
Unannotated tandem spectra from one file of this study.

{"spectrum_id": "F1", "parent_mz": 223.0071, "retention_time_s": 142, "msms": [[143.0502,3],[158.0374,1],[159.0451,11],[223.0070,100]]}
